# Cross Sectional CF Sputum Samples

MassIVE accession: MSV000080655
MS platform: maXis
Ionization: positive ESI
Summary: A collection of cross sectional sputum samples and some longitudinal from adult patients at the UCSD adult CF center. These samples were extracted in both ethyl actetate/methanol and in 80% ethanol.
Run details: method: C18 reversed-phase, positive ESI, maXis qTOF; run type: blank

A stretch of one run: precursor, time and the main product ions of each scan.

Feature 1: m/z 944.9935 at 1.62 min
m/e,intensity
944.995,1.000
137.032,0.933
744.076,0.933
799.734,0.733
551.910,0.693
782.607,0.693
301.973,0.680
135.004,0.667
416.745,0.667
247.022,0.627
686.847,0.587
407.047,0.573
755.742,0.573
822.584,0.547
766.882,0.520
836.652,0.494
543.007,0.440
685.603,0.440
543.716,0.427
840.694,0.427

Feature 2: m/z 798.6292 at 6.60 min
m/e,intensity
184.072,1.000
742.635,0.183
371.160,0.180
246.981,0.173
306.832,0.171
438.033,0.166
125.005,0.159
159.114,0.149
169.068,0.149
175.018,0.147
682.956,0.144
108.014,0.142
83.023,0.137
614.682,0.137
195.009,0.132
301.141,0.130
741.996,0.127
708.284,0.125
475.801,0.123
147.062,0.120
430.109,0.120
192.924,0.118
196.859,0.115
527.888,0.113
305.128,0.111
535.911,0.111
521.908,0.108
758.921,0.103
486.239,0.101
594.989,0.101
794.588,0.096
586.967,0.094
569.097,0.091
591.570,0.091
380.017,0.089
547.920,0.089

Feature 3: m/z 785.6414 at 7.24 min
m/e,intensity
184.072,1.000
605.550,0.211
185.077,0.174
125.000,0.125
297.145,0.111
566.809,0.108
270.981,0.097
543.925,0.097
380.009,0.093
135.004,0.091
785.645,0.091
306.985,0.089
412.075,0.088
175.149,0.086
605.690,0.086
364.302,0.085
478.793,0.083
603.569,0.082
179.072,0.080
421.332,0.080
553.850,0.079
121.087,0.077
424.181,0.077
749.144,0.077
121.041,0.076
146.973,0.076
425.324,0.076
191.026,0.074
294.909,0.074
352.284,0.074
363.293,0.074
643.610,0.074
219.090,0.073
782.566,0.073
267.270,0.071
606.562,0.071

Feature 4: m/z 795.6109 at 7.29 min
m/e,intensity
184.073,1.000
185.077,0.188
611.532,0.159
607.556,0.125
299.935,0.107
589.567,0.099
54.020,0.096
605.562,0.093
135.015,0.088
162.050,0.088
176.071,0.088
669.115,0.086
100.123,0.084
121.105,0.084
606.563,0.084
188.038,0.083
342.304,0.083
435.822,0.083
552.985,0.083
198.008,0.081
120.989,0.080
124.996,0.077
211.041,0.077
461.271,0.077
475.333,0.077
587.045,0.077
319.973,0.075
607.699,0.075
441.257,0.074
565.140,0.074
737.523,0.074
793.580,0.074
288.921,0.072
497.912,0.072
271.201,0.071
463.155,0.071

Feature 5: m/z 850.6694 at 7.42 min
m/e,intensity
184.071,1.000
719.412,0.178
848.663,0.163
635.817,0.161
185.074,0.154
233.029,0.154
604.654,0.154
135.004,0.145
368.942,0.145
583.789,0.137
789.631,0.135
343.987,0.130
529.959,0.130
577.513,0.130
846.648,0.128
271.955,0.126
549.816,0.126
715.541,0.116
168.061,0.114
667.851,0.114
789.531,0.111
316.052,0.109
794.499,0.109
444.891,0.107
537.192,0.107
132.988,0.104
139.060,0.104
359.029,0.104
369.004,0.104
426.514,0.104
530.912,0.104
528.971,0.102
571.020,0.100
760.017,0.100
528.313,0.097
794.650,0.097

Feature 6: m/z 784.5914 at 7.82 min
m/e,intensity
184.072,1.000
337.275,0.284
270.975,0.155
605.546,0.155
390.313,0.149
150.827,0.142
607.566,0.134
578.607,0.127
224.013,0.119
137.153,0.114
146.981,0.114
419.990,0.110
390.938,0.108
628.539,0.108
298.147,0.106
685.775,0.106
592.282,0.104
159.117,0.103
307.885,0.103
285.108,0.101
447.347,0.099
339.285,0.097
675.888,0.097
782.586,0.097
419.257,0.095
148.006,0.093
285.961,0.093
340.284,0.091
578.564,0.091
141.038,0.088
319.891,0.088
579.526,0.088
101.851,0.086
573.626,0.086
594.960,0.086
420.329,0.084

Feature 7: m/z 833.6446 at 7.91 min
m/e,intensity
184.073,1.000
833.640,0.242
747.496,0.190
527.966,0.168
248.988,0.156
192.955,0.153
363.297,0.148
145.049,0.138
774.591,0.136
188.155,0.126
537.039,0.126
203.035,0.123
653.611,0.121
739.734,0.121
521.159,0.119
530.769,0.119
612.776,0.119
564.242,0.116
774.526,0.116
361.280,0.114
491.262,0.114
777.605,0.114
458.725,0.111
694.627,0.111
577.527,0.109
654.550,0.109
135.005,0.106
357.125,0.106
565.537,0.106
571.942,0.106
703.937,0.106
789.584,0.106
775.611,0.104
308.859,0.101
769.583,0.101
270.975,0.099

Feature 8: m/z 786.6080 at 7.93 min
m/e,intensity
184.072,1.000
605.549,0.456
603.537,0.100
606.544,0.081
339.285,0.073
185.074,0.073
341.322,0.051
485.113,0.050
782.608,0.050
83.087,0.049
303.983,0.048
340.298,0.048
492.395,0.048
135.001,0.047
146.980,0.046
432.512,0.045
193.043,0.045
281.281,0.044
267.267,0.043
256.822,0.042
176.061,0.042
352.276,0.042
124.995,0.041
129.054,0.041
272.975,0.041
732.216,0.041
148.983,0.040
612.604,0.040

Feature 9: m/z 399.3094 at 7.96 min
m/e,intensity
399.310,1.000
135.003,0.200
105.070,0.161
175.078,0.119
130.070,0.106
119.085,0.103
339.206,0.099
132.987,0.097
163.053,0.097
195.031,0.097
98.073,0.096
177.085,0.096
133.052,0.093
164.929,0.093
231.925,0.093
311.287,0.093
292.238,0.091
264.263,0.088
86.098,0.087
82.943,0.086
262.089,0.086
353.191,0.086
162.992,0.084
372.279,0.084
104.011,0.083
80.948,0.081
172.004,0.081
244.115,0.081
125.000,0.080
214.046,0.080
251.157,0.080
209.870,0.078
380.335,0.078
153.082,0.077
210.086,0.077
275.130,0.077

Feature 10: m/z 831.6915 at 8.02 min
m/e,intensity
184.072,1.000
769.576,0.206
185.080,0.180
828.747,0.169
777.521,0.156
829.689,0.148
664.325,0.137
748.472,0.137
274.092,0.135
509.987,0.129
768.603,0.126
788.580,0.122
134.012,0.120
368.323,0.120
710.497,0.120
771.618,0.120
358.971,0.118
831.693,0.113
135.001,0.111
162.052,0.111
776.597,0.111
204.087,0.109
532.767,0.107
453.198,0.105
374.384,0.103
377.139,0.103
748.513,0.103
463.214,0.099
814.564,0.099
826.585,0.099
742.471,0.096
828.678,0.096
498.905,0.092
523.275,0.092
582.688,0.092
774.592,0.092

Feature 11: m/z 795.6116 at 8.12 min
m/e,intensity
184.072,1.000
606.556,0.146
185.077,0.133
607.563,0.126
735.525,0.084
603.541,0.078
86.092,0.075
795.618,0.072
600.560,0.065
428.149,0.064
353.827,0.062
772.619,0.061
162.080,0.060
735.270,0.060
339.282,0.058
552.050,0.058
608.546,0.057
354.287,0.056
424.844,0.056
183.955,0.054
724.630,0.054
147.985,0.053
712.523,0.053
341.308,0.052
473.021,0.052
599.513,0.052
623.000,0.051
135.001,0.048
733.029,0.047
759.551,0.046
290.958,0.045
332.021,0.045
580.800,0.045
647.004,0.045
402.958,0.043
606.699,0.043

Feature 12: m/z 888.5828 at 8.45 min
m/e,intensity
283.018,1.000
630.543,0.415
627.540,0.284
630.576,0.260
629.543,0.240
628.547,0.216
769.575,0.211
854.547,0.208
408.953,0.202
123.114,0.199
759.516,0.199
310.208,0.184
315.161,0.184
362.974,0.181
761.654,0.181
584.507,0.175
533.924,0.172
397.096,0.170
109.099,0.164
768.591,0.164
486.891,0.161
720.055,0.161
465.244,0.155
299.029,0.146
605.537,0.146
497.777,0.140
626.989,0.140
436.419,0.137
762.555,0.137
274.102,0.135
605.572,0.135
626.541,0.135
190.022,0.132
395.320,0.132
522.902,0.132
603.519,0.132

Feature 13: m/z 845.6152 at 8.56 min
m/e,intensity
184.073,1.000
789.575,0.178
786.550,0.120
187.918,0.115
661.627,0.113
333.134,0.107
269.968,0.102
283.994,0.100
341.303,0.097
135.006,0.094
454.146,0.092
665.573,0.090
793.477,0.090
146.982,0.087
327.929,0.086
724.624,0.086
112.152,0.084
787.577,0.084
86.094,0.082
345.056,0.082
548.775,0.081
735.570,0.081
250.883,0.078
487.892,0.078
503.792,0.078
582.880,0.078
643.588,0.078
365.304,0.076
521.303,0.076
526.842,0.076
785.563,0.076
245.976,0.074
457.924,0.074
641.603,0.074
644.699,0.074
151.013,0.073

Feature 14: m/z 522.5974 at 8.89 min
m/e,intensity
522.599,1.000
82.069,0.147
184.889,0.142
215.068,0.138
270.313,0.120
297.152,0.116
387.247,0.116
253.193,0.114
182.985,0.107
433.153,0.098
134.999,0.096
366.403,0.088
443.809,0.088
290.043,0.083
466.390,0.083
271.309,0.079
377.846,0.079
520.586,0.079
324.346,0.077
469.396,0.074
273.836,0.059
349.067,0.050

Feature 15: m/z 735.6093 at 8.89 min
m/e,intensity
184.072,1.000
591.575,0.223
185.081,0.131
305.951,0.099
466.811,0.098
404.739,0.090
177.165,0.089
735.605,0.089
109.101,0.086
334.078,0.086
295.086,0.082
342.292,0.082
370.984,0.079
592.581,0.079
410.849,0.074
473.773,0.074
340.287,0.072
292.949,0.070
95.089,0.068
329.144,0.067
553.527,0.067
166.077,0.066
471.992,0.064
565.517,0.063
339.291,0.062
394.293,0.060
538.698,0.060
60.926,0.059
297.132,0.059
318.133,0.059
343.043,0.059
468.359,0.059
306.115,0.058
226.956,0.056
181.809,0.055
216.909,0.055

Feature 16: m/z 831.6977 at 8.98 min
m/e,intensity
184.072,1.000
185.076,0.229
748.497,0.177
828.677,0.164
124.998,0.135
747.497,0.126
774.521,0.102
223.972,0.100
185.111,0.097
362.275,0.091
446.905,0.083
269.991,0.079
772.615,0.079
327.224,0.076
691.601,0.076
360.884,0.075
404.456,0.071
474.362,0.071
97.102,0.070
164.004,0.070
424.848,0.070
655.556,0.070
709.517,0.070
827.664,0.070
104.106,0.069
186.077,0.069
59.075,0.068
443.345,0.068
359.367,0.066
384.857,0.066
195.009,0.065
380.040,0.065
777.516,0.065
827.740,0.065
203.181,0.064
131.058,0.060

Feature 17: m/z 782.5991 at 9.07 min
m/e,intensity
184.072,1.000
363.287,0.265
195.000,0.208
207.993,0.204
337.271,0.184
389.302,0.144
97.101,0.142
725.522,0.141
780.591,0.139
158.964,0.133
735.532,0.126
279.117,0.124
434.817,0.124
363.331,0.120
341.303,0.119
210.051,0.117
641.592,0.117
709.516,0.117
256.824,0.115
264.789,0.115
211.043,0.113
339.289,0.113
342.314,0.111
350.040,0.111
747.631,0.111
779.556,0.111
114.150,0.108
146.987,0.104
600.295,0.104
447.342,0.100
524.380,0.100
756.599,0.100
109.099,0.097
469.283,0.097
338.276,0.095
344.860,0.095

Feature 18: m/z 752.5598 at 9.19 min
m/e,intensity
184.071,1.000
185.077,0.272
186.079,0.223
710.393,0.187
752.553,0.171
360.073,0.159
306.282,0.145
364.264,0.141
239.242,0.137
415.294,0.137
337.316,0.131
307.309,0.129
562.704,0.129
748.604,0.129
711.379,0.127
181.159,0.125
542.063,0.125
265.248,0.121
392.289,0.121
711.519,0.121
203.032,0.119
462.984,0.119
146.978,0.117
232.895,0.117
306.992,0.115
341.300,0.115
158.967,0.113
580.536,0.113
709.521,0.113
242.856,0.109
245.223,0.107
710.566,0.105
164.006,0.103
374.396,0.101
711.902,0.101
535.276,0.099

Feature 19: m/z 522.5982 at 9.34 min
m/e,intensity
522.598,1.000
134.999,0.085
270.308,0.085
153.099,0.077
176.063,0.077
382.319,0.072
116.981,0.062
158.964,0.062
349.799,0.060
319.190,0.058
180.061,0.057
184.079,0.057
238.993,0.057
347.031,0.057
142.878,0.054
216.924,0.054
281.908,0.051
381.406,0.050
363.210,0.049
268.295,0.048
291.152,0.048
287.025,0.046
269.302,0.045
268.067,0.043
444.702,0.043
375.088,0.041
403.908,0.041
460.284,0.040
184.881,0.038
381.351,0.038
382.179,0.037
272.328,0.034
340.284,0.034
442.266,0.034
282.015,0.033
410.266,0.032

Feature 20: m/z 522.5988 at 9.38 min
m/e,intensity
522.598,1.000
134.994,0.135
485.218,0.124
282.844,0.111
186.026,0.104
233.229,0.096
506.545,0.093
275.117,0.092
136.084,0.089
346.791,0.087
85.101,0.086
216.915,0.080
273.330,0.077
263.126,0.073
202.899,0.071
520.588,0.068
184.889,0.067
270.306,0.065
379.022,0.061
52.992,0.059
327.199,0.053
442.253,0.053
317.863,0.050
520.174,0.050
335.169,0.047
305.253,0.041
252.886,0.037
339.287,0.036
324.161,0.034

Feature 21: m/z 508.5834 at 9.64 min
m/e,intensity
508.586,1.000
90.983,0.176
256.271,0.165
83.083,0.153
106.079,0.149
284.299,0.142
183.898,0.140
184.892,0.136
143.002,0.134
116.110,0.130
140.067,0.123
236.235,0.123
259.819,0.123
371.160,0.119
506.595,0.119
378.198,0.117
189.012,0.109
284.804,0.107
295.015,0.105
371.996,0.105
256.306,0.103
244.977,0.100
284.344,0.098
304.240,0.096
242.850,0.092
209.119,0.090
502.023,0.090
188.079,0.088
406.818,0.088
433.994,0.088
337.952,0.084
365.134,0.084
162.995,0.082
302.813,0.082
351.971,0.079
288.884,0.075

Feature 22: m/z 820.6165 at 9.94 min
m/e,intensity
184.072,1.000
820.628,0.210
818.593,0.148
233.165,0.114
533.805,0.113
692.872,0.113
216.924,0.108
509.349,0.105
146.980,0.103
761.528,0.103
421.788,0.102
761.655,0.099
153.996,0.092
185.081,0.092
195.039,0.092
287.152,0.092
443.349,0.091
133.089,0.089
164.988,0.089
264.256,0.089
615.579,0.089
635.520,0.089
186.078,0.087
245.113,0.087
292.983,0.087
763.570,0.086
572.849,0.084
301.171,0.083
346.979,0.083
382.901,0.083
226.953,0.081
470.723,0.081
511.145,0.081
751.463,0.081
759.540,0.081
818.489,0.081

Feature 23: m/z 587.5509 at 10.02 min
m/e,intensity
587.549,1.000
90.979,0.193
229.004,0.133
145.936,0.122
117.052,0.117
88.962,0.108
226.948,0.100
350.815,0.093
133.080,0.091
216.883,0.091
168.162,0.089
168.040,0.084
200.967,0.084
349.064,0.084
402.727,0.083
404.752,0.079
445.071,0.079
252.877,0.077
574.417,0.077
321.108,0.076
386.954,0.076
355.871,0.074
279.121,0.072
281.835,0.072
396.294,0.072
352.896,0.071
441.305,0.071
321.781,0.069
344.769,0.069
424.816,0.069
442.295,0.069
132.981,0.067
206.891,0.067
270.887,0.067
308.042,0.067
134.100,0.064

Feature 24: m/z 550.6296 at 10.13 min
m/e,intensity
550.629,1.000
132.981,0.192
266.987,0.180
282.281,0.156
289.083,0.151
185.888,0.146
304.188,0.144
207.109,0.139
216.921,0.139
166.075,0.137
281.301,0.134
323.156,0.132
505.020,0.125
196.865,0.115
280.152,0.115
240.094,0.113
316.189,0.113
479.537,0.110
534.568,0.108
296.991,0.103
373.235,0.103
309.124,0.101
218.919,0.098
343.065,0.098
323.946,0.096
464.362,0.096
511.429,0.094
195.062,0.091
266.085,0.091
229.955,0.086
363.191,0.084
437.895,0.084
356.070,0.079
359.183,0.079
215.097,0.074
281.134,0.074

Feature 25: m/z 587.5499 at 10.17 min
m/e,intensity
587.551,1.000
184.890,0.092
104.990,0.054
393.935,0.048
109.091,0.047
152.009,0.042
457.325,0.042
112.091,0.039
253.029,0.039
158.964,0.038
389.261,0.037
87.030,0.037
160.031,0.035
338.116,0.035
258.983,0.034
363.968,0.034
226.949,0.033
265.907,0.033
514.117,0.032
117.089,0.031
120.009,0.031
200.953,0.030
365.141,0.030
176.055,0.029
294.994,0.029
198.867,0.029
446.818,0.029
262.875,0.028
337.970,0.028
539.294,0.028
231.030,0.028
298.099,0.028
218.893,0.027
244.858,0.027
478.428,0.027
579.387,0.027

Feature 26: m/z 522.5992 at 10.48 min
m/e,intensity
522.600,1.000
158.960,0.185
270.317,0.152
282.279,0.125
151.091,0.114
233.019,0.114
226.250,0.105
161.015,0.100
80.945,0.098
256.987,0.097
379.196,0.097
447.301,0.097
143.964,0.095
254.280,0.094
382.342,0.094
196.859,0.092
239.063,0.092
195.001,0.091
162.996,0.089
176.150,0.088
257.274,0.088
238.200,0.086
173.069,0.083
211.255,0.083
240.270,0.083
241.038,0.083
337.108,0.083
203.905,0.082
204.062,0.082
316.868,0.082
335.158,0.080
220.135,0.078
190.019,0.077
190.919,0.077
177.011,0.075
298.349,0.075

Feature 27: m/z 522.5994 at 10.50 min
m/e,intensity
522.599,1.000
252.873,0.123
329.137,0.115
90.977,0.111
162.050,0.104
242.745,0.104
192.034,0.101
196.985,0.101
221.968,0.099
227.077,0.097
231.094,0.097
124.087,0.096
282.314,0.096
184.884,0.094
290.149,0.094
418.160,0.092
493.557,0.092
283.275,0.091
186.892,0.089
206.886,0.089
270.314,0.089
338.373,0.087
279.321,0.085
402.296,0.084
134.017,0.082
519.346,0.082
480.514,0.079
369.160,0.077
135.002,0.075
162.995,0.075
273.958,0.075
463.194,0.073
504.333,0.073
520.591,0.072
176.061,0.070
229.079,0.070

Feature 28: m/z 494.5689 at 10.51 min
m/e,intensity
494.570,1.000
125.074,0.120
206.894,0.120
162.049,0.115
164.004,0.112
216.924,0.112
158.964,0.109
178.071,0.106
134.026,0.104
175.041,0.104
258.088,0.102
492.559,0.102
124.941,0.101
270.276,0.099
87.978,0.096
158.021,0.094
190.014,0.094
80.947,0.093
90.975,0.091
147.017,0.091
105.004,0.088
242.844,0.088
58.047,0.086
226.251,0.086
264.965,0.085
184.886,0.083
82.944,0.082
312.050,0.078
356.938,0.078
365.218,0.078
203.007,0.077
270.313,0.077
290.149,0.077
363.180,0.077
371.176,0.075
256.905,0.074

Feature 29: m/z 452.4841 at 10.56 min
m/e,intensity
452.483,1.000
190.019,0.127
308.820,0.108
117.059,0.093
180.868,0.092
288.000,0.092
378.423,0.086
158.962,0.083
216.923,0.083
360.330,0.080
200.199,0.077
365.126,0.076
104.007,0.074
244.047,0.074
272.952,0.073
450.346,0.073
107.962,0.071
338.230,0.071
405.673,0.071
196.862,0.068
279.993,0.068
346.787,0.068
87.978,0.067
169.029,0.067
177.041,0.067
309.964,0.067
198.859,0.065
226.948,0.065
230.025,0.065
317.216,0.065
247.128,0.064
384.180,0.063
195.120,0.061
392.095,0.060
147.017,0.058
450.376,0.057

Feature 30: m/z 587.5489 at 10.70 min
m/e,intensity
587.549,1.000
226.953,0.183
218.921,0.119
216.919,0.097
90.976,0.094
196.865,0.093
200.871,0.087
47.926,0.084
302.107,0.084
319.027,0.080
195.968,0.079
144.012,0.078
316.698,0.078
286.836,0.076
302.294,0.076
224.993,0.074
158.971,0.073
239.140,0.073
244.970,0.073
104.009,0.072
274.919,0.072
356.058,0.072
106.959,0.070
281.061,0.069
254.958,0.068
343.795,0.068
431.797,0.068
120.004,0.067
208.895,0.067
132.984,0.066
211.047,0.066
236.012,0.066
121.102,0.065
429.120,0.065
175.015,0.061
225.089,0.060

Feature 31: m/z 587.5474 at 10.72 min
m/e,intensity
587.548,1.000
218.917,0.108
226.953,0.093
245.945,0.092
302.992,0.083
146.999,0.082
242.840,0.082
172.998,0.078
436.107,0.078
238.016,0.077
338.865,0.077
200.952,0.075
190.018,0.074
525.008,0.074
216.917,0.073
261.133,0.073
408.495,0.071
299.999,0.070
322.897,0.069
443.143,0.069
269.145,0.068
120.975,0.066
471.719,0.066
184.880,0.065
296.200,0.065
158.965,0.064
311.890,0.064
244.096,0.062
301.930,0.062
171.118,0.061
387.771,0.061
415.828,0.061
198.858,0.060
189.110,0.057
397.033,0.057
167.044,0.056

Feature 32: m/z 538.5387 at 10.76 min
m/e,intensity
282.279,1.000
536.614,0.448
283.281,0.311
281.292,0.243
299.305,0.206
300.311,0.175
270.312,0.140
124.084,0.138
242.859,0.136
243.169,0.129
184.893,0.127
337.100,0.123
200.857,0.122
215.030,0.116
123.974,0.109
226.953,0.107
342.204,0.107
171.136,0.105
254.279,0.105
433.210,0.103
198.940,0.101
216.925,0.101
204.058,0.099
51.082,0.096
282.222,0.096
363.092,0.096
309.323,0.094
154.917,0.092
236.929,0.092
286.301,0.092
280.837,0.090
299.009,0.090
299.346,0.090
345.237,0.090
472.355,0.090
257.073,0.088

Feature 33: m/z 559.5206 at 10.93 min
m/e,intensity
559.519,1.000
216.917,0.166
176.065,0.149
242.847,0.140
227.896,0.125
203.050,0.121
104.009,0.113
337.084,0.113
219.898,0.111
345.191,0.108
254.823,0.107
80.955,0.103
336.934,0.102
201.029,0.099
371.889,0.096
241.060,0.094
165.924,0.091
155.966,0.089
332.896,0.089
151.011,0.088
280.037,0.088
413.260,0.088
93.069,0.086
277.140,0.085
300.828,0.085
489.930,0.085
557.427,0.085
498.082,0.083
253.087,0.081
330.864,0.078
351.114,0.077
358.740,0.075
189.117,0.074
318.106,0.074
358.954,0.074
365.139,0.074

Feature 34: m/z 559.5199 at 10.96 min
m/e,intensity
559.520,1.000
218.914,0.156
218.082,0.136
295.883,0.088
90.977,0.084
275.009,0.084
147.123,0.083
284.330,0.083
198.862,0.080
418.188,0.080
152.007,0.079
135.117,0.076
290.135,0.076
120.002,0.074
134.999,0.074
255.924,0.074
163.005,0.071
190.019,0.071
317.977,0.071
286.059,0.070
133.089,0.068
205.895,0.068
206.894,0.068
321.921,0.068
359.202,0.068
363.014,0.068
158.962,0.067
201.963,0.067
501.204,0.067
259.909,0.066
229.091,0.065
236.024,0.065
248.853,0.065
160.036,0.063
191.013,0.063
516.306,0.063

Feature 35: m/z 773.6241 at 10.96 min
m/e,intensity
184.072,1.000
185.076,0.199
226.950,0.135
386.142,0.128
385.775,0.127
302.035,0.125
340.160,0.123
204.059,0.118
353.808,0.112
553.224,0.112
104.102,0.108
280.982,0.108
496.874,0.106
190.914,0.105
309.992,0.105
728.462,0.105
206.960,0.100
388.834,0.098
394.342,0.095
289.168,0.093
315.960,0.091
368.916,0.091
508.413,0.091
233.029,0.090
333.875,0.090
340.776,0.090
400.222,0.090
454.779,0.088
630.790,0.084
770.516,0.084
190.014,0.083
390.058,0.083
240.058,0.081
417.798,0.079
531.893,0.079
592.084,0.079

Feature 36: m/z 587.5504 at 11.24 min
m/e,intensity
587.551,1.000
216.918,0.218
140.899,0.160
221.133,0.160
90.976,0.158
349.223,0.149
433.856,0.143
80.948,0.138
121.001,0.138
158.965,0.138
132.983,0.136
200.947,0.134
228.967,0.130
279.008,0.130
175.033,0.127
160.038,0.125
169.026,0.123
235.978,0.123
162.997,0.121
207.211,0.121
230.981,0.119
256.825,0.119
192.960,0.116
463.741,0.116
176.062,0.114
147.014,0.112
218.922,0.112
208.897,0.110
294.014,0.110
281.915,0.108
162.069,0.105
299.311,0.105
439.348,0.105
296.327,0.103
353.878,0.103
368.934,0.103

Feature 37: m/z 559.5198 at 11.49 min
m/e,intensity
559.519,1.000
226.951,0.325
216.926,0.291
158.963,0.220
90.976,0.209
329.201,0.158
196.866,0.154
173.069,0.143
148.042,0.141
87.044,0.135
184.886,0.135
175.031,0.132
215.196,0.132
219.107,0.130
357.207,0.126
176.065,0.124
129.006,0.122
133.084,0.122
255.047,0.122
150.171,0.120
164.042,0.120
379.122,0.120
177.067,0.115
253.930,0.115
313.888,0.115
218.917,0.113
123.039,0.111
503.038,0.111
147.014,0.109
320.872,0.109
295.899,0.103
432.929,0.103
557.411,0.103
104.008,0.100
499.380,0.100
525.419,0.100

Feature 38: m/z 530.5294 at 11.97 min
m/e,intensity
530.529,1.000
226.951,0.384
216.919,0.225
158.965,0.221
218.914,0.205
208.887,0.186
318.009,0.156
313.921,0.154
249.968,0.152
269.988,0.152
176.063,0.149
304.001,0.149
276.799,0.140
135.004,0.138
328.885,0.138
174.936,0.131
203.126,0.131
445.697,0.131
190.020,0.129
244.852,0.129
367.341,0.124
90.976,0.122
122.940,0.122
318.201,0.122
402.723,0.120
132.984,0.115
189.108,0.115
226.209,0.115
252.915,0.115
327.941,0.115
162.047,0.113
261.160,0.110
210.894,0.108
104.007,0.106
336.842,0.106
462.869,0.103

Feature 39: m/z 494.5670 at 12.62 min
m/e,intensity
494.567,1.000
242.249,0.120
243.284,0.113
226.948,0.098
104.009,0.080
176.068,0.079
133.987,0.069
184.978,0.065
375.223,0.065
148.006,0.063
163.950,0.063
397.161,0.063
80.950,0.062
90.977,0.061
216.915,0.061
162.992,0.060
135.006,0.058
171.863,0.057
195.971,0.057
242.287,0.057
244.837,0.057
201.785,0.055
232.983,0.055
282.312,0.055
418.155,0.054
458.031,0.054
482.140,0.054
85.101,0.053
270.337,0.053
347.228,0.052
334.311,0.051
158.964,0.050
388.920,0.050
216.941,0.049
221.918,0.049
245.113,0.049

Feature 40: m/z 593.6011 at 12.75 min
m/e,intensity
310.309,1.000
327.334,0.351
135.005,0.264
311.316,0.217
309.335,0.213
158.964,0.206
162.992,0.198
82.949,0.193
218.921,0.181
216.924,0.145
226.949,0.143
206.895,0.132
92.898,0.130
373.173,0.130
147.994,0.128
133.992,0.126
196.863,0.126
228.929,0.126
181.084,0.125
275.041,0.123
185.143,0.121
90.981,0.119
264.848,0.117
248.023,0.115
492.542,0.115
328.344,0.109
358.960,0.109
47.959,0.106
126.088,0.106
232.980,0.106
176.063,0.104
517.032,0.104
238.017,0.102
338.339,0.102
184.884,0.100
311.204,0.100

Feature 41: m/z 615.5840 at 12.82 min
m/e,intensity
615.583,1.000
226.948,0.259
216.920,0.209
218.917,0.183
208.890,0.140
257.036,0.117
271.844,0.112
191.013,0.110
184.884,0.105
163.001,0.101
352.916,0.101
217.959,0.099
225.773,0.099
158.965,0.098
482.512,0.098
298.972,0.096
321.932,0.096
134.022,0.094
233.023,0.094
342.867,0.094
176.066,0.090
206.915,0.090
317.876,0.087
449.251,0.085
309.198,0.083
349.994,0.083
377.836,0.083
502.969,0.082
196.868,0.080
361.172,0.080
416.718,0.080
613.565,0.080
87.043,0.078
202.894,0.078
410.021,0.078
434.960,0.078

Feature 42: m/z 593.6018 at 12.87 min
m/e,intensity
310.310,1.000
162.047,0.276
226.947,0.262
327.337,0.231
309.325,0.226
216.922,0.205
254.048,0.176
308.290,0.169
593.604,0.164
311.313,0.162
135.003,0.155
250.956,0.155
149.017,0.148
158.962,0.143
274.976,0.143
328.330,0.143
171.970,0.141
284.297,0.141
571.962,0.141
150.930,0.138
218.067,0.136
148.034,0.133
194.072,0.131
281.302,0.126
182.006,0.124
277.037,0.124
297.887,0.124
219.965,0.121
282.281,0.121
319.152,0.121
206.897,0.119
296.899,0.119
163.000,0.114
167.086,0.114
233.032,0.114
534.803,0.114
